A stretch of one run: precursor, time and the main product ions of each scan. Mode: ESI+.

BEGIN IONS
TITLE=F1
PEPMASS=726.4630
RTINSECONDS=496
97.0636 3
123.0426 6
137.0565 4
179.0696 2
215.0304 2
293.1391 3
295.1530 2
327.0824 3
355.1940 3
365.1524 4
369.1827 3
371.1702 3
383.1454 3
397.1778 3
403.1895 2
411.2039 2
439.1996 4
495.2675 6
496.2701 5
607.3907 3
608.3969 3
663.4534 9
664.4621 6
665.4604 5
685.4390 100
686.4380 44
687.4468 13
688.4631 4
END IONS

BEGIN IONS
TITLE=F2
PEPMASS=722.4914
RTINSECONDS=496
109.1013 8
123.0438 5
163.0750 3
211.0941 7
267.1232 5
271.1174 3
279.1331 3
297.1509 3
327.0764 5
328.0806 5
383.1394 5
403.1879 4
423.1953 4
439.2069 11
440.2100 4
453.2131 4
495.2679 24
551.3302 5
607.3994 7
663.4507 27
664.4534 7
664.4875 7
665.4745 4
685.4341 100
686.4388 23
687.4440 5
719.3796 4
719.5136 4
END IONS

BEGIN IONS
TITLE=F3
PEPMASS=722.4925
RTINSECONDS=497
97.0629 3
123.0858 3
137.0572 8
159.1159 4
165.0544 6
179.0697 3
183.0677 4
216.0257 3
238.1137 3
327.0776 15
381.1858 4
383.1423 21
384.1393 4
385.1838 4
403.1965 5
413.1851 4
439.2012 12
440.2005 3
495.2661 22
496.2768 8
551.3264 3
607.3902 7
634.5554 3
663.4592 23
664.4573 15
685.4347 100
686.4385 16
719.5063 3
END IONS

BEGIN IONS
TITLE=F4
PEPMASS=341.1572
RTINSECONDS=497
77.0032 12
81.0686 14
87.0481 18
95.0825 23
97.0900 16
109.1006 15
111.0794 12
123.0428 31
150.0679 17
183.0616 22
185.9887 12
194.9910 15
209.0721 25
210.0855 28
211.0897 14
215.0446 17
217.1201 12
228.0191 13
249.1074 16
254.0847 13
255.1179 39
265.1044 12
284.3029 14
321.2889 12
325.2629 12
339.1490 35
339.3504 19
341.1577 100
END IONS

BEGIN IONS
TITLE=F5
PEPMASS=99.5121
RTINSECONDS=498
78.9991 34
80.9708 13
80.9945 13
82.9976 11
83.9966 16
87.0021 33
88.0034 89
89.0012 22
92.9458 9
96.0095 29
97.0101 100
97.9986 16
END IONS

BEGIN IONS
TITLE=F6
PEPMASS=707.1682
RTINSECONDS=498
123.0422 9
149.0435 5
150.0470 3
191.0020 5
207.0327 8
225.0401 3
225.0636 8
267.0015 6
268.0035 3
268.9966 4
269.9782 3
281.0508 5
282.0528 3
299.0737 4
301.0603 3
355.0804 5
356.0665 4
371.0994 7
372.1008 6
373.1070 3
374.1014 3
403.1938 3
431.0906 11
445.1185 3
447.1136 6
448.1190 3
691.5979 4
707.1712 100
END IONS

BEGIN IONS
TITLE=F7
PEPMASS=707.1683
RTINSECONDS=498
123.0394 2
137.0589 3
149.0401 2
150.0425 2
167.0592 2
209.0265 3
223.0633 6
225.0440 4
225.0585 3
281.0475 2
285.0164 2
299.0664 4
301.0594 2
355.0663 5
356.0693 3
357.0753 3
358.0644 2
361.0233 2
371.1035 5
372.1046 5
373.1006 6
374.1089 2
375.0926 2
431.0922 4
445.1152 2
447.1247 2
705.3845 3
707.1695 100
END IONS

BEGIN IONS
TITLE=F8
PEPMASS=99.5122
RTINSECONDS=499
75.9475 6
78.9969 9
79.9967 17
83.0511 6
87.0039 8
88.0042 100
89.0010 7
93.0123 9
97.0088 45
98.0076 7
END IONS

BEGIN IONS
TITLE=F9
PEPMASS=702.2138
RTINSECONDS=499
123.0397 17
147.0643 19
149.0456 20
167.0540 22
191.0004 23
207.0317 82
223.0642 85
225.0434 81
226.0430 21
265.0184 31
266.9993 54
281.0518 63
283.0308 24
285.0095 43
297.0816 32
299.0634 75
341.0152 24
355.0711 100
356.0717 28
357.0686 21
359.0281 33
371.1016 91
372.1042 36
373.0971 41
429.0871 40
430.0895 38
445.1213 55
447.1208 23
END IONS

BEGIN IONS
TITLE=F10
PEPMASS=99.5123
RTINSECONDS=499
78.9978 7
79.9982 9
87.0041 28
88.0050 100
89.0029 15
89.0603 6
94.9980 5
96.9667 7
97.0084 86
97.0310 7
98.0075 41
END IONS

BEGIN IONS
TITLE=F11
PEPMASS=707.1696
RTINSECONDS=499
123.0446 3
123.0807 3
153.0545 6
207.0329 5
208.0331 4
223.0692 6
224.0654 3
267.0027 3
327.1345 3
355.0725 8
357.0635 5
361.1520 3
371.1063 6
372.1042 4
373.0956 7
401.1822 5
403.2080 3
429.0903 6
430.0880 6
431.0941 5
446.1214 3
447.1172 4
691.6099 4
705.3275 4
705.3759 4
705.4624 5
705.5577 5
707.1680 100
END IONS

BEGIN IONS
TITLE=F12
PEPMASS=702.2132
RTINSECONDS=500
123.0413 40
147.0675 19
179.0016 21
190.9966 17
194.9952 17
207.0337 57
223.0642 49
225.0446 49
237.1085 16
266.9977 66
277.1415 16
281.0476 20
283.0503 17
285.0099 39
297.0812 36
299.0636 55
341.0203 20
355.0687 100
357.0714 17
359.0305 43
371.1021 76
372.1029 54
429.0877 35
431.0924 25
445.1190 44
580.0007 18
699.3360 25
699.5984 16
END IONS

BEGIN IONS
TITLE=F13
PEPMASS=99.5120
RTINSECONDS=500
76.9350 3
78.9989 27
79.9962 21
80.9723 9
83.9971 19
87.0030 35
88.0042 79
89.0018 33
93.0030 15
96.0084 13
96.0869 4
97.0094 100
98.0066 50
END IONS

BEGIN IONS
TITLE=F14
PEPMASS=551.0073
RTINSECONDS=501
99.0484 51
113.0569 56
117.9604 68
119.9579 62
123.0422 74
123.1156 48
137.0953 39
167.0161 38
174.9913 40
193.0823 53
195.0963 48
197.0765 100
209.0880 38
212.0964 61
280.1576 45
285.1377 50
286.0960 39
294.1767 50
321.2405 43
326.1617 38
363.1387 49
432.9329 39
527.9805 75
537.4979 63
548.2579 49
549.3523 59
549.3896 49
549.4921 42
END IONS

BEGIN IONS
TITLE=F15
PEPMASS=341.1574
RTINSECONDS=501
98.1043 19
100.0740 18
101.0602 18
109.1026 48
113.0640 19
114.1273 18
121.0648 20
121.1001 29
123.0401 46
123.0835 56
137.0592 27
138.0444 20
138.0631 33
141.0934 20
151.1133 30
153.1577 20
165.0544 24
167.0840 20
193.0795 19
195.1453 19
215.0304 22
221.1134 25
242.9894 22
253.1011 29
255.1380 19
339.1934 29
339.3442 35
341.1606 100
END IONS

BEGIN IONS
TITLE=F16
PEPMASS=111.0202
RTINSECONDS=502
77.9986 24
78.9991 42
79.9965 8
82.9963 7
83.9968 12
84.9941 3
87.0044 43
88.0043 100
89.0027 19
91.0091 2
93.0047 3
96.0101 14
97.0094 63
98.0030 23
99.0126 9
100.0138 18
106.0137 24
107.0128 6
109.0181 6
END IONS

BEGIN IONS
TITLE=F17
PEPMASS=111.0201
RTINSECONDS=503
77.9990 22
78.9995 44
79.9957 8
82.9958 4
83.9974 11
87.0041 55
88.0041 100
89.0020 27
91.0079 2
93.0036 3
93.9995 3
96.0104 9
97.0091 80
98.0058 34
98.9967 4
99.0128 3
100.0127 10
106.0146 24
107.0112 8
109.0183 9
END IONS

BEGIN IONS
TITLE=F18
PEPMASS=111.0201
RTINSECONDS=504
77.9985 10
78.9987 45
79.9972 8
82.9967 5
83.9963 15
84.9956 5
87.0038 45
87.0701 2
88.0037 100
89.0015 23
91.0063 4
93.0002 4
96.0087 15
97.0091 89
98.0064 26
98.9613 3
98.9953 6
99.0115 5
100.0132 17
106.0146 24
107.0129 6
109.0175 11
END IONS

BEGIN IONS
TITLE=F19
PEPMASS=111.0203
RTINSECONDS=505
77.9984 23
78.9989 60
79.9962 13
82.0714 3
82.9960 5
83.9970 16
86.9404 3
87.0036 53
88.0041 100
89.0018 30
93.0000 3
93.9076 3
94.0010 3
96.0095 13
97.0095 75
98.0001 29
98.9629 4
98.9973 5
100.0123 20
106.0146 11
107.0128 8
109.0189 8
END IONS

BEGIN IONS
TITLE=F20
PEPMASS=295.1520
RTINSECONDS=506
97.0658 14
111.0431 12
111.0828 11
113.9625 12
123.0386 19
123.0807 21
138.0312 11
139.0710 20
147.1221 12
165.0503 11
175.1474 11
177.0914 19
179.1141 14
191.1090 13
199.1523 18
205.1100 11
207.0582 11
212.9339 11
217.1256 12
219.1804 14
221.1152 24
235.0944 21
237.1050 19
251.9283 12
260.0427 13
293.1352 43
293.1722 38
295.1529 100
END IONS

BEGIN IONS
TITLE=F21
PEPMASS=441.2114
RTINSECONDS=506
123.0398 61
123.0809 42
137.0605 100
137.1286 46
138.0604 45
139.0743 66
177.0870 37
179.0461 35
183.0623 46
193.0827 73
193.1187 34
195.1048 66
196.0729 61
201.9728 35
209.0744 78
215.0370 43
228.1337 34
229.1244 40
235.1300 36
237.1107 40
251.1167 45
254.1077 34
255.1189 79
267.1222 42
271.1189 39
311.1476 52
439.1920 39
439.2276 51
END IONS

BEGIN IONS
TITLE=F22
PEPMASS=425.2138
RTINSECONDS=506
80.0227 21
101.0615 18
112.0849 15
123.0416 100
125.0197 15
137.0582 20
137.0967 20
137.1343 20
164.0785 30
179.1024 14
181.0826 37
209.0766 21
223.0946 25
225.0761 15
235.0920 18
235.1348 29
237.1116 37
251.0822 16
255.1157 28
295.1501 15
309.1697 18
341.2036 15
352.2694 14
365.1783 14
423.1936 27
423.2326 34
423.3060 22
425.2149 98
END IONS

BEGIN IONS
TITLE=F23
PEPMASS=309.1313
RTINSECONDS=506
100.0749 5
111.0452 5
113.0955 4
113.9961 5
121.0643 8
123.0426 7
123.0780 4
135.0443 6
137.0605 5
146.9773 5
147.0837 5
165.1352 8
171.0149 4
176.9802 4
177.1649 7
181.0874 9
195.1326 5
209.0127 5
219.0986 4
221.1142 6
235.0909 4
248.2048 4
261.1506 5
293.0981 5
293.1417 4
307.1540 9
307.1916 7
309.1323 100
END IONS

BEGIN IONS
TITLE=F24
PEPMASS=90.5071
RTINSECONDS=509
78.9992 19
79.9980 7
87.0032 34
88.0048 100
89.0019 10
END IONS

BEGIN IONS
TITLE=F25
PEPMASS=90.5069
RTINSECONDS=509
77.9971 8
78.9989 20
80.0026 4
84.9455 4
87.0027 14
88.0040 100
89.0007 33
END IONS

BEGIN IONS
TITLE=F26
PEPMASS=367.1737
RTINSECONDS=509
95.0869 18
109.1007 20
123.0421 45
134.9908 15
137.0558 100
179.0692 18
179.1025 31
181.0850 76
183.0631 21
192.9941 15
193.0873 18
209.0874 21
223.0970 26
235.0981 19
235.1341 25
237.1087 50
239.0932 23
239.1595 18
240.0945 15
264.1113 15
284.3019 18
305.1735 26
307.1466 18
345.1651 15
347.2539 22
365.1585 21
365.1894 56
365.2315 32
END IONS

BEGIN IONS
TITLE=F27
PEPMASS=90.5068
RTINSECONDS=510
77.9999 31
78.9989 74
79.9950 19
83.9949 22
84.9464 9
87.0045 31
88.0043 100
89.0011 12
END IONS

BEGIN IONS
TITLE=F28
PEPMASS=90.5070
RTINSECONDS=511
77.9968 14
78.9985 37
79.9970 14
84.0017 15
84.9643 10
87.0035 34
88.0039 100
89.0001 47
END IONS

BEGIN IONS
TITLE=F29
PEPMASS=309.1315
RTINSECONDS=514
81.0329 4
95.0508 4
97.0643 7
113.0570 4
121.0657 5
123.0443 5
123.1184 5
135.0876 5
138.0739 4
138.9856 6
142.9755 5
145.0661 4
173.1398 5
174.0079 4
179.0734 5
180.0695 4
181.0881 5
183.0656 5
194.0908 5
196.0738 4
218.8704 5
221.1538 6
264.0991 4
307.1129 7
307.1523 11
307.1877 13
307.2274 5
309.1308 100
END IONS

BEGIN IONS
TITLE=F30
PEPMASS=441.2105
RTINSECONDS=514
80.0217 19
95.0837 21
121.0630 22
123.0413 100
123.0805 28
137.0569 39
139.0726 15
151.1474 20
163.0687 17
166.0630 15
173.1300 19
179.0677 30
179.1034 18
181.0877 56
193.0810 16
195.1016 21
197.0756 27
209.0756 19
235.1361 25
237.1096 47
239.0917 18
251.1347 13
253.1061 41
311.1485 18
367.1679 15
439.1973 46
439.2290 39
441.2142 57
END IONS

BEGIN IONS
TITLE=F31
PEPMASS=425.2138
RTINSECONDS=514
97.0623 16
110.1024 11
121.0555 12
123.0404 35
123.0805 19
137.0584 16
149.0951 17
157.0618 14
163.0744 18
177.0914 16
179.0683 18
181.0809 19
193.0866 16
193.1203 12
196.0719 24
205.0589 13
205.0901 13
209.0793 19
235.1378 16
237.1042 25
239.0840 13
253.1448 12
295.1553 15
319.1865 12
365.1557 17
405.3958 12
423.2061 38
425.2195 100
END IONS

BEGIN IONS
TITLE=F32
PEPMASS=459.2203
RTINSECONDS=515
97.0652 20
101.0583 26
111.0821 25
123.0407 100
137.0557 56
138.0605 25
139.0743 22
163.0699 21
165.1244 23
177.0900 19
192.1095 18
193.0881 55
197.1139 28
209.0779 25
211.1008 33
215.0264 19
222.0514 18
235.1037 22
251.1364 22
253.1051 37
269.1340 30
271.1164 28
281.0468 22
299.0583 21
329.1591 60
457.2011 49
457.2411 66
459.2190 48
END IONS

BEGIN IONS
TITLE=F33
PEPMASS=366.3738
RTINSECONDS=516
81.0697 28
97.0649 28
97.1004 36
107.0859 41
109.1012 62
121.0602 34
123.0424 41
123.1148 27
125.1329 30
137.0584 29
138.1353 26
149.1354 54
151.1154 26
163.1528 36
165.0540 44
179.0685 30
193.0827 49
195.0987 28
205.1085 29
221.1132 27
233.1180 34
237.1123 46
238.1149 28
305.1713 42
307.1841 45
331.3409 50
349.3406 49
366.3767 100
END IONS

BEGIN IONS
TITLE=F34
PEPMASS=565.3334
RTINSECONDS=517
109.1000 8
111.0797 10
123.0403 13
136.0861 9
137.0585 20
151.0736 7
153.0559 10
179.0728 7
181.0862 13
193.0855 12
197.1724 8
199.0532 13
199.1766 8
209.0747 8
253.1113 14
265.1078 13
310.3156 10
311.1468 8
321.1069 10
321.2121 7
329.1571 11
366.1622 7
385.1842 8
408.1964 8
524.4075 8
563.2736 16
563.3848 13
565.3361 100
END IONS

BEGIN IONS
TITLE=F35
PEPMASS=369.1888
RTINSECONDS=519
97.0637 25
109.0999 21
121.0665 30
121.1037 14
123.0402 59
123.0803 18
124.0852 14
125.0204 31
137.0552 32
164.0676 13
165.0540 21
179.0644 20
181.0849 20
183.0643 22
195.1039 16
197.0812 27
209.0837 14
225.0735 20
236.1300 14
237.1157 20
239.0918 17
253.1120 25
285.0044 19
309.1636 14
309.2801 16
367.1742 65
367.3782 15
369.1915 100
END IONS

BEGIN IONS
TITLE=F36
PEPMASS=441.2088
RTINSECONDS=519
99.0423 21
106.0533 22
123.0410 100
123.0802 23
137.0589 25
138.0648 27
165.0530 43
179.1425 29
181.0860 34
188.8623 22
193.0920 22
197.0786 82
209.0817 49
223.0947 27
235.1356 49
237.1113 54
239.0301 31
255.1227 26
263.1234 25
267.1271 23
267.1472 24
311.1446 39
339.1732 21
439.1634 23
439.1938 51
439.2379 29
439.3067 25
441.2116 96
END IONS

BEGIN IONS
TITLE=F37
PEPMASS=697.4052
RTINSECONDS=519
121.1042 36
123.0405 80
125.1273 37
137.0577 43
149.0534 39
169.1351 37
176.9869 39
179.1051 88
190.1649 37
195.0961 57
197.0787 100
223.1009 39
251.1324 44
253.1088 37
255.1223 54
255.1792 35
267.1125 36
295.1465 54
311.1427 39
325.1576 60
329.1692 72
351.1710 43
365.2069 48
383.1675 50
389.2722 68
395.1699 43
585.3036 39
695.3897 37
END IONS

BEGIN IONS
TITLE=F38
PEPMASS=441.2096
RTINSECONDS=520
99.0791 12
101.0590 14
123.0402 100
137.1332 14
164.0904 11
179.0654 24
180.0715 12
181.0859 11
195.1014 14
197.0784 30
209.0770 12
223.0977 13
235.1322 15
237.1098 43
239.1320 12
251.0874 14
251.1258 13
253.1048 19
255.1061 17
267.1151 18
291.3078 16
311.1449 12
329.1636 12
379.1713 16
382.4119 12
439.1924 21
439.2291 37
441.2053 22
END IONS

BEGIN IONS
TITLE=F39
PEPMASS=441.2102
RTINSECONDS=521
81.0295 22
95.0465 27
123.0431 98
123.0831 33
137.0581 40
139.0741 22
165.0916 23
178.0975 30
179.0709 36
179.1033 29
181.0860 37
191.0620 27
193.0835 61
195.1018 56
197.0722 28
210.0799 21
211.0887 27
235.1328 42
237.1101 80
251.1312 66
255.1277 22
267.1288 29
311.1454 31
383.1673 22
408.3789 22
439.1963 77
439.2309 100
441.2106 92
END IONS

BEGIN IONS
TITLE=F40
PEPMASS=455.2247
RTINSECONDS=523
121.0618 27
123.0434 100
123.1194 24
125.0200 33
137.0527 35
138.1271 29
164.0893 19
184.1316 29
193.0802 24
197.0806 62
209.0789 78
210.0887 25
221.1078 22
223.0968 28
233.1138 20
237.1087 24
249.1509 34
255.1122 20
265.1114 22
325.1657 21
351.1534 21
361.0919 20
381.2015 34
381.8034 31
436.4231 45
453.2055 59
453.2525 60
453.2981 24
END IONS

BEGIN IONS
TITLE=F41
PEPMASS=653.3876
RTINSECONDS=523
119.0861 6
123.0394 9
153.0051 7
165.0550 6
171.0169 10
179.0713 8
180.0746 6
181.0833 6
183.1044 7
205.0817 6
211.0985 6
237.1103 15
237.1451 6
253.1073 6
267.1290 8
283.1145 6
295.1109 6
325.1586 6
329.1521 7
339.1444 6
341.1509 6
353.2207 6
381.2130 6
387.2100 6
407.2962 9
638.5383 6
651.3752 8
653.3915 100
END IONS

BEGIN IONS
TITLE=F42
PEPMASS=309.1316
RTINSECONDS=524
79.0565 3
99.0471 3
101.0591 4
123.0377 10
125.0175 4
127.0749 5
134.1092 4
137.0599 10
151.0378 4
153.0566 4
159.0797 4
163.0722 7
179.0685 4
181.0847 22
189.0009 4
193.0832 7
197.0835 4
221.1573 5
245.1197 4
245.1922 4
247.0469 4
247.1656 5
247.2018 4
307.1172 7
307.1552 23
307.1833 10
307.2271 9
309.1327 100
END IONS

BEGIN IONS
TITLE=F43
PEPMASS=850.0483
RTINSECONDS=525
123.0408 9
175.9895 5
181.0827 4
195.0990 6
197.0767 6
216.9506 7
223.0951 4
228.9124 5
236.9572 4
239.1238 4
245.9350 6
299.9276 5
309.1297 4
311.1549 4
459.2225 4
465.2927 4
487.2500 4
523.9611 4
543.9710 7
563.9803 7
655.9656 4
675.9805 19
808.0016 100
809.0074 28
809.9951 4
847.5377 4
847.6649 4
850.0397 15
END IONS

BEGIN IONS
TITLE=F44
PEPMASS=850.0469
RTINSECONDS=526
109.1023 4
111.0807 4
123.0403 10
123.0815 3
125.0962 3
137.0634 4
193.0881 6
215.9680 4
227.9254 5
236.9549 3
238.9572 3
246.9253 4
255.1237 5
299.9243 7
451.9566 4
471.2173 5
517.2327 4
543.9603 5
583.9665 3
655.9875 4
675.9830 15
807.8977 5
807.9960 100
808.9974 15
810.0157 5
847.4410 5
847.5131 3
850.0547 13
END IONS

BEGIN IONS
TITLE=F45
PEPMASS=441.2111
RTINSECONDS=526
95.0867 22
113.0616 27
121.0630 23
123.0409 91
123.0793 37
125.0925 19
137.0573 50
139.0695 24
165.0515 23
167.1054 27
179.0705 21
181.0837 48
195.0966 41
197.0790 40
209.0775 31
225.1073 21
237.1088 45
251.1274 25
253.1021 18
253.1411 20
297.1277 21
313.1777 23
325.1618 25
380.1879 19
381.1876 32
439.1944 42
439.2351 100
441.2093 40
END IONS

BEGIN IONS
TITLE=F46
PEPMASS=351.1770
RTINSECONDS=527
80.9472 15
107.0454 20
110.1096 17
116.0786 24
123.0424 30
125.0618 19
150.9698 19
151.0738 15
161.1218 17
169.0982 21
181.0845 53
191.0654 17
191.1726 17
193.0819 20
221.1168 28
233.0377 20
239.1271 20
249.1124 16
251.1277 15
263.1564 29
279.1204 19
279.1588 15
291.1664 19
292.1659 33
349.1668 61
349.1994 76
349.2342 24
351.1789 100
END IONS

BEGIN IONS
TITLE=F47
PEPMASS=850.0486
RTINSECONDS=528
113.0608 3
115.0730 4
123.0414 12
137.0582 4
193.0819 3
227.9289 6
228.9120 6
243.9399 5
245.9371 5
253.1409 3
319.9308 3
359.9421 3
371.1752 3
451.9576 5
469.2355 3
473.2436 3
533.2530 3
543.9532 5
563.9677 3
655.9680 3
675.9777 8
808.0007 100
809.0073 16
847.3934 3
847.4266 4
847.6327 3
847.6839 3
848.4119 6
END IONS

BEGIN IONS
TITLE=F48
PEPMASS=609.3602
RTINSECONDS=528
97.0669 6
99.0428 7
123.0413 15
123.0822 7
125.0604 7
127.0773 7
137.0568 6
151.0720 5
163.0732 6
197.0758 9
209.1690 5
237.1117 6
239.0891 7
253.1028 6
265.1134 5
277.1385 8
311.1372 5
313.1629 9
339.1366 5
346.1580 6
359.1887 6
367.1730 5
369.1871 8
537.2659 7
606.3182 5
607.2944 14
607.4117 8
609.3590 100
END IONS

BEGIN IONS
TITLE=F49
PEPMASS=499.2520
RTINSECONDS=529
95.0858 21
123.0402 71
123.0822 29
137.0100 30
137.0577 81
139.0756 71
177.0890 24
181.0806 58
183.0609 46
211.0970 22
219.1074 32
222.1199 26
223.0961 30
239.0968 30
253.1087 25
253.1456 49
255.1640 22
269.1365 28
271.1169 48
279.1495 24
295.1493 27
307.1452 31
309.1331 36
323.1415 22
343.0668 22
423.1855 27
497.2710 63
499.2554 100
END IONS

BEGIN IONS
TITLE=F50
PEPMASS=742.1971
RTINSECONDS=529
147.0656 38
149.0435 22
207.0304 10
221.0852 21
225.0421 27
239.0956 15
265.0155 10
266.9968 10
281.0509 44
282.0526 15
283.0311 13
299.0626 100
300.0610 32
301.0613 27
326.9601 12
341.0187 10
344.9769 16
355.0695 25
356.0721 11
359.0305 32
360.0275 15
415.0386 23
416.0439 11
417.0335 10
429.0881 37
430.0940 14
503.1125 18
504.1111 17
END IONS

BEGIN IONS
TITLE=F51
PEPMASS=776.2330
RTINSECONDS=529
123.0425 11
147.0633 20
149.0454 28
191.0009 12
207.0327 46
223.0655 51
225.0425 41
248.9895 13
265.0206 26
266.9973 23
268.9801 13
281.0522 45
282.0545 11
285.0124 47
297.0870 18
299.0631 72
300.0644 18
355.0696 67
356.0713 29
359.0306 21
360.0302 15
371.1033 100
372.1011 35
373.1003 15
429.0881 51
445.1249 30
446.1235 13
693.9902 35
END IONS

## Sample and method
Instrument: maXis
Run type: blank
Method: maXis
Dataset: UCSF E lenta cultures of 30 isolates
